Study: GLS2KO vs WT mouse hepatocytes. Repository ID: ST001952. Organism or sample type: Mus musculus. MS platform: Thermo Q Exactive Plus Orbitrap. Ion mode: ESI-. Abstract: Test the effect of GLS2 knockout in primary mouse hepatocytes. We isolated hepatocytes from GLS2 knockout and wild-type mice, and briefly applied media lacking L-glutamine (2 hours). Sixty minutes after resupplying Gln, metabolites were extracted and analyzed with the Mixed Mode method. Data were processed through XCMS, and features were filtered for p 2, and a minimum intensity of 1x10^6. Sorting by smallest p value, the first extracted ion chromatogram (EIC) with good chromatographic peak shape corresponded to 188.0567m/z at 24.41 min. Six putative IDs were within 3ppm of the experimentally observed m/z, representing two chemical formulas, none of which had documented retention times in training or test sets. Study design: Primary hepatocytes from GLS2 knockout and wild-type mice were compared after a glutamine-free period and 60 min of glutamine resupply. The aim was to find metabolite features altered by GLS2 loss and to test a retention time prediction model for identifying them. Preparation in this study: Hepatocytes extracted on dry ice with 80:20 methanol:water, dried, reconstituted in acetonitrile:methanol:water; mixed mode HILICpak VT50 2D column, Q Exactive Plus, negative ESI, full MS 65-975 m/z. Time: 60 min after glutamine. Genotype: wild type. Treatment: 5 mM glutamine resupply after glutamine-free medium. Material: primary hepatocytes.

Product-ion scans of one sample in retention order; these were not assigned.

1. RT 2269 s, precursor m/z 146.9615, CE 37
61.992 100
120.795 92
68.063 89
83.200 88
68.484 88

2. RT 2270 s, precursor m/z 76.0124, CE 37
76.012 100

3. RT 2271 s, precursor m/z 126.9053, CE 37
126.905 100

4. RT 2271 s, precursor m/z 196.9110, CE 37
126.905 100
196.912 9
74.716 5
68.627 4
66.565 4
143.028 4

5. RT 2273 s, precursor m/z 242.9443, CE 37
174.957 100
146.962 63
118.966 11
87.998 6
149.961 6
238.806 6
79.945 5
215.974 5

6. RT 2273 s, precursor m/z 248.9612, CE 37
112.986 100
225.261 12
147.710 11
140.046 11
60.776 9
52.218 9

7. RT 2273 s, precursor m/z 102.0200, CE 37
58.930 100
55.395 98

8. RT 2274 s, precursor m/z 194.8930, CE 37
126.905 100
194.893 4

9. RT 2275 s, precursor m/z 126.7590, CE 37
126.905 100

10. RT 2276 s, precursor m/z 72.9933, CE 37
50.621 100
72.993 94
62.482 91
56.681 87

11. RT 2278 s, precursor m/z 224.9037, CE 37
126.905 100
70.981 5
224.904 4

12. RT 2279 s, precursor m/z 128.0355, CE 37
128.036 100
63.105 17
120.061 15
111.441 15
113.435 14

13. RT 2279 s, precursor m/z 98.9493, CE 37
98.949 100
71.740 9
92.507 3
60.823 3
80.767 2
89.030 2

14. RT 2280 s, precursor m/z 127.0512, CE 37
126.905 100

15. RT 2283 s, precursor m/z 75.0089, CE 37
75.009 100
72.993 6

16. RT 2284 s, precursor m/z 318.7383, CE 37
318.739 100
126.905 22
189.238 4
294.270 4
121.012 3
187.080 3
137.886 3
312.789 3

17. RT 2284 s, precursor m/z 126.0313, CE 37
65.809 100
111.860 99
63.171 95

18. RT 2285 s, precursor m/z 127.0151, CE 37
126.905 100

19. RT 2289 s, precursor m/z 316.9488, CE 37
126.905 100
112.986 95
72.373 20
164.345 9
52.675 9
242.329 8
56.636 8
176.609 8
182.297 8

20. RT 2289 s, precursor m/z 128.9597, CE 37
110.127 100
121.334 99
62.624 96

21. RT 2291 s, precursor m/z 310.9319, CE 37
174.956 100
146.962 29
209.554 14
61.707 12
68.907 12
65.634 11

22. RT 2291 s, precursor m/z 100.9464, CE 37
100.946 100
86.458 8
88.294 7
51.569 7
58.138 7
90.698 7
64.758 7
55.394 6
50.692 6
62.614 6
62.824 6

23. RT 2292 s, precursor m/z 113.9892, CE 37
105.627 100
111.713 94
57.829 94
63.205 90

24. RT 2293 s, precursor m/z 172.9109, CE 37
75.009 100
154.948 53
72.961 3

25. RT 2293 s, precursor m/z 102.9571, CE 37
57.404 100
72.513 97
81.737 95
97.507 90
69.647 89
83.314 86
58.296 82

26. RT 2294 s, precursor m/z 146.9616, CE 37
71.289 100
71.285 44
53.562 27
55.713 26
56.501 19

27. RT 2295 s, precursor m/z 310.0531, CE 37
102.057 100
170.044 31
251.755 21
202.867 20

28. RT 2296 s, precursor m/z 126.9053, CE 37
126.905 100

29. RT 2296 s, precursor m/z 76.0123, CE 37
76.012 100
68.840 23
55.834 21
53.300 20
69.437 20
62.923 19
56.684 18
57.382 18

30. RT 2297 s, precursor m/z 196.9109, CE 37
126.905 100
196.911 23
140.686 5

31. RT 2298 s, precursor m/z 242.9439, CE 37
174.957 100
146.962 60
118.966 24
102.972 6

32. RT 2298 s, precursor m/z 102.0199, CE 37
100.238 100
82.729 97
51.089 96
99.220 91
57.679 90

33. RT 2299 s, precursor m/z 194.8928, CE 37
126.905 100

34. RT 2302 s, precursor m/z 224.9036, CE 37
126.905 100

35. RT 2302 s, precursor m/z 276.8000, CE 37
126.905 100
276.800 82
72.415 6
155.665 3

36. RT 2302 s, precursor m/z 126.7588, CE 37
126.905 100

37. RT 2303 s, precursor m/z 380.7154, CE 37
126.905 100
380.715 10
137.534 8
122.710 8
196.659 8
247.470 8
61.822 7
117.658 7
84.739 7
113.260 7
57.880 7
83.444 6

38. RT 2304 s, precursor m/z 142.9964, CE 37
75.009 100
107.771 8
52.596 7
93.598 7

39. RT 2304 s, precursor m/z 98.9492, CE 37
98.949 100
71.740 12

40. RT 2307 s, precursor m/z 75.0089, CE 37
75.009 100
72.993 7
72.057 1

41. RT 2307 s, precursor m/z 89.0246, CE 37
89.025 100
72.582 21
84.649 19
87.434 18
64.311 17

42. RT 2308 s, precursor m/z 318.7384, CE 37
318.738 100
71.239 22
126.905 11
187.663 6
210.161 6
76.700 5
64.760 5
184.320 5
79.552 5
61.646 5

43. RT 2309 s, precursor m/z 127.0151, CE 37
126.905 100

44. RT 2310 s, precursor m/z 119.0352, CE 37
72.993 100
83.190 64
102.512 61
68.285 57
88.582 56
85.658 55
59.644 54
82.488 50
61.290 50
60.294 48
51.280 48
72.751 47

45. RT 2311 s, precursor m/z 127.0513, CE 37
126.905 100

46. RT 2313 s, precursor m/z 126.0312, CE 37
96.747 100
68.324 95
109.486 91
74.639 90
62.730 90
107.954 87
94.985 87

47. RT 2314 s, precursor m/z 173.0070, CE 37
75.009 100
154.948 48

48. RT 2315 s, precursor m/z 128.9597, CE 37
73.164 100
53.652 99
74.610 96
93.777 93

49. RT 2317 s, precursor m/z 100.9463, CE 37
100.946 100
51.387 9
69.348 8
52.588 8
70.014 8

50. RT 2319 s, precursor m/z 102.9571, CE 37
51.916 100
77.132 97
72.944 87

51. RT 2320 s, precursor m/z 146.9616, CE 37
72.080 100
77.689 47
84.406 47
55.380 45
77.607 45
71.981 45
101.707 44
81.061 42
110.408 42

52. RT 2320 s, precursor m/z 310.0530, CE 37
72.609 100
102.057 98
170.044 86
97.383 73
295.743 69
138.690 67
72.605 66
105.279 64

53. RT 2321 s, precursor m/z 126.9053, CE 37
126.905 100

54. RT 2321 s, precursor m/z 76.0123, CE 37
76.012 100
70.088 77
65.108 73
72.555 71

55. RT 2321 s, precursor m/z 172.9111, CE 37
75.009 100
154.948 58

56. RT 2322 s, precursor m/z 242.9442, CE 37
174.956 100
146.962 65
118.966 14
50.047 7
225.818 6
50.922 5
64.894 5

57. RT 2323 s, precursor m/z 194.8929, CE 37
126.905 100

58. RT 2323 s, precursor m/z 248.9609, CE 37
112.986 100
104.920 10
98.276 9
186.229 9
52.223 8
69.194 8
91.367 8
62.453 8
74.585 8

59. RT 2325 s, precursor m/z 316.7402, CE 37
316.740 100
126.905 22
112.986 19
234.265 3

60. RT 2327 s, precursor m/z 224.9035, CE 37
126.905 100

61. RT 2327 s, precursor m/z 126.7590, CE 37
126.905 100

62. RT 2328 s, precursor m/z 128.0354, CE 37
128.036 100
70.980 87
97.390 28
75.643 15

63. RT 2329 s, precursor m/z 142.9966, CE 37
75.009 100
108.586 6
81.609 5

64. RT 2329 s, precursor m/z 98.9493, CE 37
98.949 100
82.955 3
68.989 2
93.050 2
77.877 2

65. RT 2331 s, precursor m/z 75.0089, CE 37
75.009 100
72.993 7

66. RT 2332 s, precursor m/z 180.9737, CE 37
112.986 100
141.073 22
166.012 21
56.080 20

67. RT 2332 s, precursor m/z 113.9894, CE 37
98.122 100
79.762 99
73.765 98
51.129 97
70.704 93
52.159 92
62.195 90
61.585 86

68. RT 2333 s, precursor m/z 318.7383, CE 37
318.738 100
126.906 11
204.006 5
80.116 5
70.067 4

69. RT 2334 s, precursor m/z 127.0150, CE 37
126.905 100

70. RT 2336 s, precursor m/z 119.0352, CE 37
72.122 100
119.036 82
72.993 70
62.099 37

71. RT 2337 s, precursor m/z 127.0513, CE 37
126.905 100
127.050 1

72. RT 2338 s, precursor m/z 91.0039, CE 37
72.424 100
69.836 74
77.486 71
57.464 61

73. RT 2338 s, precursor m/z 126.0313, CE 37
123.478 100
85.282 87
74.591 87
63.845 83
74.299 83
62.898 81

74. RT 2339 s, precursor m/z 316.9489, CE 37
112.985 100
126.905 88
61.024 10
